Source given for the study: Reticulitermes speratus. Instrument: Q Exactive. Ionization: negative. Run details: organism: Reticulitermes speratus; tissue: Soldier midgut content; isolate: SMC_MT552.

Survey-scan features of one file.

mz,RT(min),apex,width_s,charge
376.963,53.59,1.4e4,32,-
378.981,53.59,1.3e4,20,-
350.929,53.63,1.3e4,20,-
343.054,53.63,1.3e4,32,-
395.927,53.67,1.8e4,104,-
357.880,53.67,1.3e4,14,-
475.985,53.70,1.4e4,14,-
385.833,53.70,1.4e4,32,-
328.984,53.70,1.4e4,38,-
495.791,53.70,1.3e4,50,-
430.895,53.70,1.3e4,18,-
677.697,53.73,1.4e4,16,-
391.817,53.77,1.5e4,124,-
470.933,53.77,1.5e4,22,-
512.792,53.77,1.3e4,26,-
457.784,53.80,2.2e4,30,-
518.130,53.80,1.5e4,24,-
572.887,53.80,1.5e4,22,-
239.128,53.80,1.5e4,73,-
521.773,53.80,1.4e4,48,-
340.859,53.83,2.4e4,8,-
382.059,53.87,2.8e4,16,-
401.044,53.87,1.7e4,180,-
243.160,53.87,1.3e4,20,-
482.838,53.90,2.1e4,59,-
348.869,53.90,1.3e4,38,-
344.979,53.94,2.6e4,10,-
617.711,53.94,2.1e4,20,-
261.851,53.97,1.7e4,69,-
289.973,53.97,1.3e4,53,-
231.087,54.00,1.6e4,63,-
299.866,54.00,1.3e4,18,-
659.714,54.04,1.5e4,16,-
326.903,54.04,1.5e4,60,-
476.083,54.07,1.7e4,93,-
653.315,54.10,1.5e4,26,-
401.924,54.10,1.4e4,14,-
515.787,54.13,1.9e4,44,-
355.101,54.20,2.8e4,422,-
244.985,54.20,1.5e4,118,-
535.225,54.24,1.9e4,68,-
502.083,54.24,1.6e4,84,-
274.859,54.24,1.6e4,22,-
340.858,54.27,2.1e4,16,-
728.696,54.27,2.0e4,85,-
311.973,54.27,2.0e4,16,-
428.983,54.30,3.1e4,20,-
482.789,54.30,2.7e4,22,-
554.061,54.30,1.5e4,12,-
343.045,54.30,1.5e4,40,-
393.912,54.30,1.4e4,24,-
470.934,54.30,1.3e4,20,-
382.000,54.33,1.8e4,40,-
584.744,54.33,1.6e4,44,-
481.837,54.33,1.6e4,20,-
507.797,54.33,1.5e4,32,-
397.908,54.33,1.5e4,32,-
334.955,54.37,1.5e4,102,-
363.875,54.37,1.4e4,16,-
657.716,54.37,1.4e4,24,-
297.869,54.37,1.3e4,107,-
340.854,54.40,3.4e4,14,-
488.754,54.40,2.2e4,24,-
233.946,54.40,1.8e4,69,-
515.771,54.40,1.8e4,40,-
350.929,54.40,1.5e4,56,-
278.987,54.47,1.4e4,74,-
340.859,54.50,1.9e4,27,-
641.794,54.57,1.7e4,36,-
662.712,54.57,1.6e4,32,-
411.916,54.57,1.6e4,34,-
602.994,54.60,1.4e4,23,-
466.792,54.64,1.6e4,31,-
295.043,54.67,1.5e4,24,-
262.858,54.67,1.3e4,14,-
371.998,54.70,2.1e4,45,-
339.916,54.70,1.4e4,24,-
646.714,54.70,1.3e4,17,-
311.973,54.73,2.1e4,60,-
553.888,54.73,1.7e4,24,-
438.928,54.77,2.1e4,65,-
362.972,54.77,1.6e4,62,-
348.869,54.77,1.4e4,16,-
274.859,54.81,1.6e4,94,-
391.984,54.81,1.5e4,29,-
475.946,54.81,1.5e4,17,-
326.002,54.81,1.4e4,32,-
600.905,54.81,1.3e4,20,-
659.714,54.81,1.3e4,16,-
476.083,54.85,1.9e4,18,-
344.821,54.85,1.4e4,29,-
401.924,54.91,1.8e4,38,-
470.933,54.91,1.5e4,22,-
261.851,54.91,1.5e4,16,-
282.950,54.91,1.3e4,53,-
454.977,54.94,1.7e4,39,-
479.741,54.94,1.7e4,137,-
256.939,54.97,1.8e4,37,-
486.770,54.97,1.8e4,79,-
355.101,55.01,3.2e4,288,-
